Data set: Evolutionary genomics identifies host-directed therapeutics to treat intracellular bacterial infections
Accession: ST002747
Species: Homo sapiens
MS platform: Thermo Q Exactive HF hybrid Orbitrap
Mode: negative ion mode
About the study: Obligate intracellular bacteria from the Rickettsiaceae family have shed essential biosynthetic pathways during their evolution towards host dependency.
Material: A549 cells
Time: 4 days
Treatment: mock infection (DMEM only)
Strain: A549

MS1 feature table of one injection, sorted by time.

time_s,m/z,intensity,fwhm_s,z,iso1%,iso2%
250,617.4196,9.9e5,7,-,-,-
250,778.5151,6.4e5,3,1,47,-
250,928.5421,2.8e5,4,-,-,-
250,827.5066,6.6e5,7,1,78,-
250,757.4867,6.0e5,7,-,-,-
250,301.7878,5.5e5,6,-,-,-
250,726.2656,5.0e5,4,-,-,-
250,555.4019,3.2e5,3,-,-,-
250,813.4921,3.0e5,6,-,-,-
250,1592.0399,2.0e5,7,1,79,-
250,749.5149,1.8e5,5,-,-,-
251,1054.2313,4.0e5,3,1,52,-
251,913.5099,3.7e5,4,1,67,-
251,700.2581,2.6e5,2,-,-,-
251,763.5619,1.7e5,5,-,-,-
252,820.5726,1.3e6,3,1,41,14
252,717.2491,5.2e5,3,-,-,-
252,226.0540,4.8e5,83,-,-,-
252,269.2123,2.9e5,80,-,-,-
252,692.4883,2.2e5,5,-,-,-
252,654.3034,2.0e5,3,-,-,-
252,777.5786,1.9e5,6,-,-,-
252,940.5692,1.5e6,4,1,58,28
252,701.2540,3.6e5,4,1,35,-
252,437.2908,2.5e5,15,-,-,-
252,729.2857,1.7e5,3,-,-,-
253,761.5179,1.1e6,9,1,30,-
253,633.3439,5.9e5,11,-,-,-
253,684.2636,3.3e5,3,-,-,-
253,758.5358,2.3e5,6,-,-,-
253,817.5742,1.8e5,4,-,-,-
253,756.4834,1.3e6,12,-,-,-
253,734.5001,9.4e5,4,1,39,-
253,867.5405,5.5e5,4,1,61,-
253,706.4672,5.4e5,4,1,52,-
253,698.2786,4.1e5,3,-,-,-
253,693.4510,2.8e5,8,-,-,-
253,413.2909,1.7e5,9,-,-,-
254,1356.8008,6.7e5,3,1,74,34
254,783.5196,6.5e5,10,-,-,-
